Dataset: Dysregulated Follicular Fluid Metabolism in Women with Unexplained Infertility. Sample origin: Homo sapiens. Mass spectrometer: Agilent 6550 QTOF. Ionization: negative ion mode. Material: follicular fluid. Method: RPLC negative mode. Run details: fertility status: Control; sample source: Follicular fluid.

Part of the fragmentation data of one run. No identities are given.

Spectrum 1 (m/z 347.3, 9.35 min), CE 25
top: 103.0, 131.0, 179.0, 182.1, 193.0, 199.0, 241.0, 241.0, 253.2, 261.0, 265.0, 303.0, 311.0, 329.0, 331.0 | high: 203.1, 255.2, 260.8, 269.1, 289.0, 289.0, 291.0

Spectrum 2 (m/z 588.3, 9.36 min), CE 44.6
top: 305.2 | high: 153.0, 224.1, 303.2, 306.2 | mid: 168.0, 224.0, 225.1, 242.1, 255.2, 304.2, 307.3 | low: 259.2, 259.2, 363.0, 416.9

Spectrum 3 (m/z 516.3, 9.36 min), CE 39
top: 168.0, 466.3 | high: 224.1, 377.2, 467.3 | mid: 241.2, 279.0, 378.2, 395.3, 396.2, 464.3, 465.3, 477.0 | low: 113.1, 195.0, 225.1, 241.0, 302.0, 396.3, 439.0

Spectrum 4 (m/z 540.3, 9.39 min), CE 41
top: 255.2 | mid: 168.0, 224.1, 256.2

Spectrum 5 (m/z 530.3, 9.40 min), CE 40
top: 255.2 | mid: 224.1, 256.2

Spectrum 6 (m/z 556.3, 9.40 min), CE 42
top: 281.2, 283.3 | mid: 168.0, 224.1, 282.2, 284.3 | low: 153.0

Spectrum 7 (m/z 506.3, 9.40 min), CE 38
top: 281.2, 283.3 | mid: 153.0, 168.0, 224.1, 242.1, 282.2, 284.3

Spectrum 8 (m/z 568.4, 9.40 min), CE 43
top: 283.3 | mid: 224.1, 284.3 | low: 153.0

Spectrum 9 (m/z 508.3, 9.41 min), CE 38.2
top: 283.3 | mid: 224.1, 284.3

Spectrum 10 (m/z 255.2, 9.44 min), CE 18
top: 255.2 | mid: 109.0, 117.0, 141.0, 166.8 | low: 153.1, 153.6, 155.0, 171.0, 172.0, 185.0, 185.1, 187.0, 187.0, 193.0, 229.0, 230.0, 235.0, 239.2, 255.0, 255.0, 255.4

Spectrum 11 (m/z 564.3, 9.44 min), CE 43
top: 281.2 | high: 283.3 | mid: 153.0, 168.0, 224.1, 279.2, 280.2, 282.2

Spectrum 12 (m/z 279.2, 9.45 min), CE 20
top: 279.2 | high: 241.0 | mid: 117.0, 131.0, 146.0, 147.0, 155.0, 171.0, 199.0, 205.0, 211.0, 211.9, 217.0, 233.0, 233.2, 235.0, 241.9, 253.0, 253.0, 261.0, 261.0, 263.0
